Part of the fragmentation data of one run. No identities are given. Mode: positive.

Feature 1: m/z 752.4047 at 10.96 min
709.3784 999
711.3773 652
710.3834 596
184.0746 264
712.3873 220
713.3828 119
607.5533 98
247.2078 92
185.0761 76
608.5649 54

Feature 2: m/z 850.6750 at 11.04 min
184.0727 999
850.6700 939
794.5957 321
522.5950 227
482.5333 222
656.6225 216
606.5555 202
126.0070 185
577.5258 185
670.6129 185

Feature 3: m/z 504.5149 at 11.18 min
504.5148 999
501.4264 493
240.2729 395
124.0822 374
502.5245 357
268.3027 323
213.8758 310
273.2219 306
458.3716 272
502.3009 272

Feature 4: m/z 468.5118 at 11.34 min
468.5096 999
466.5313 341
132.1036 194
254.2486 191
241.2716 176
451.5522 174
188.1077 163
97.1044 154
240.2650 141
139.9013 136

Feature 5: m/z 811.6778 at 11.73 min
184.0715 999
264.2700 96
146.9818 90
185.0801 79
627.5188 79
273.2144 77
113.1029 59
630.6069 57
60.9763 54
112.1241 53

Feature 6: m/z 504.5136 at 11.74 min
504.5197 999
282.2695 398
224.1262 393
124.0918 374
258.3251 374
132.1013 365
256.2613 365
119.0846 360
502.4017 331
268.3036 303

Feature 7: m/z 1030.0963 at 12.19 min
536.5768 999
494.5306 715
537.5831 419
495.5344 305
523.5914 146
496.5403 141
539.5803 114
405.9040 107
864.8531 107
124.0845 95

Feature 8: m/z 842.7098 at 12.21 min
184.0727 999
644.6337 465
252.2680 349
662.6503 312
264.2698 298
282.2790 279
646.6488 271
840.6646 230
265.2661 209
510.5676 201

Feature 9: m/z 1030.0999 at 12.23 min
494.5307 999
536.5770 780
537.5785 418
495.5334 284
496.5483 195
538.5807 127
373.3021 107
407.2349 99
629.3668 91
177.0753 89

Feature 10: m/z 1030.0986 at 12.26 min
536.5754 999
494.5283 913
495.5319 423
537.5799 274
539.5848 64
148.0924 55
677.9484 55
496.5882 54
538.6431 54
455.4864 54

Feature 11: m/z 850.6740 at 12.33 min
850.6737 999
184.0738 357
794.5965 340
670.6126 233
522.5991 181
547.4622 181
606.5515 178
482.5345 176
848.7517 176
499.4263 173

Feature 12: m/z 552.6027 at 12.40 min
550.6292 999
552.6010 383
254.2812 303
268.3044 297
282.3171 291
270.3212 227
298.3140 218
508.5433 208
510.5592 187
482.5445 175

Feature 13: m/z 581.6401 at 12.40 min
536.5786 999
537.5829 635
282.3154 581
254.2841 448
492.5457 334
538.5866 310
522.6008 217
579.6535 183
284.3210 175
283.3209 163

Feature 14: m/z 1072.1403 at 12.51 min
536.5746 999
537.5764 387
539.5945 136
538.6081 98
233.1737 81
336.1375 72
482.5220 70
1069.7629 70
117.0888 58
125.0872 58

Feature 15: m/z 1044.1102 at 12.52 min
536.5750 999
509.5460 605
508.5449 588
537.5800 260
510.5571 202
511.5573 89
879.7421 76
513.5840 75
178.1050 73
447.2832 71

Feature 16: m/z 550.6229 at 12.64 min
508.5437 999
550.6207 735
509.5475 270
254.2811 184
282.3147 150
95.0815 94
124.0850 93
256.2629 88
492.5495 83
284.2914 78

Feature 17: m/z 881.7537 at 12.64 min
881.7482 999
879.7338 382
577.5069 227
599.4988 211
878.7610 200
313.2936 160
375.2802 158
779.5944 158
184.0697 153
513.5516 149

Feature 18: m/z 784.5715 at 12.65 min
184.0713 999
146.9809 171
782.8347 101
781.8195 82
782.8140 82
120.9681 81
494.5689 78
510.5618 76
579.5229 76
489.4262 75

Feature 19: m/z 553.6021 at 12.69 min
508.5419 999
509.5473 506
254.2846 479
550.6253 440
551.6279 385
510.5490 193
283.3184 149
493.5516 148
282.3113 146
492.5408 144

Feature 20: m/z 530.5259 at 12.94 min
530.5276 999
528.5493 273
283.2631 159
132.1014 156
320.2428 119
161.1336 116
208.1436 116
307.2197 116
121.0647 109
367.9851 107

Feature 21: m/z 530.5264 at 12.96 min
530.5273 999
528.5515 242
373.7699 147
291.2288 137
528.3693 135
83.0846 130
187.1469 124
371.2415 122
181.0703 120
527.4672 118

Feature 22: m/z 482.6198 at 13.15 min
330.2025 999
471.1006 946
202.0730 933
209.1423 920
465.4478 907
357.8858 880
242.1980 868
123.9704 828
283.2780 828
468.3689 815

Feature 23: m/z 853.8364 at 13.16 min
853.8352 999
794.7516 528
795.7622 381
579.6456 358
184.1079 344
670.7390 313
671.7366 268
86.1125 195
676.7768 157
851.8619 152

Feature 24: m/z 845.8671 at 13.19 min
184.1083 999
661.7410 221
845.8632 164
185.1074 112
227.2873 107
75.1071 104
264.3201 104
565.6269 100
740.8779 97
311.1901 95

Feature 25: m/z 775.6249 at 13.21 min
184.0724 999
185.0745 179
495.5722 169
775.6326 115
83.0838 103
212.0677 103
534.1616 99
469.1013 95
632.5909 92
121.8708 91

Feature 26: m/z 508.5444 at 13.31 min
508.5426 999
184.0732 320
256.2666 247
247.0207 197
193.1083 143
230.1375 133
437.2016 131
256.8326 127
223.0299 125
107.0554 123

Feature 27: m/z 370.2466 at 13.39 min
124.0868 999
125.0863 217
107.0548 110
268.2599 83
112.0739 80
246.1395 79
267.9214 75
148.0871 72
231.1326 72
120.9796 67

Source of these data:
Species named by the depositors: Pseudomonas aeruginosa group
Acquired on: maXis
Material: sputum culture in artificial CF medium
Setting: pH 7
Project: WinCF pH Experiments
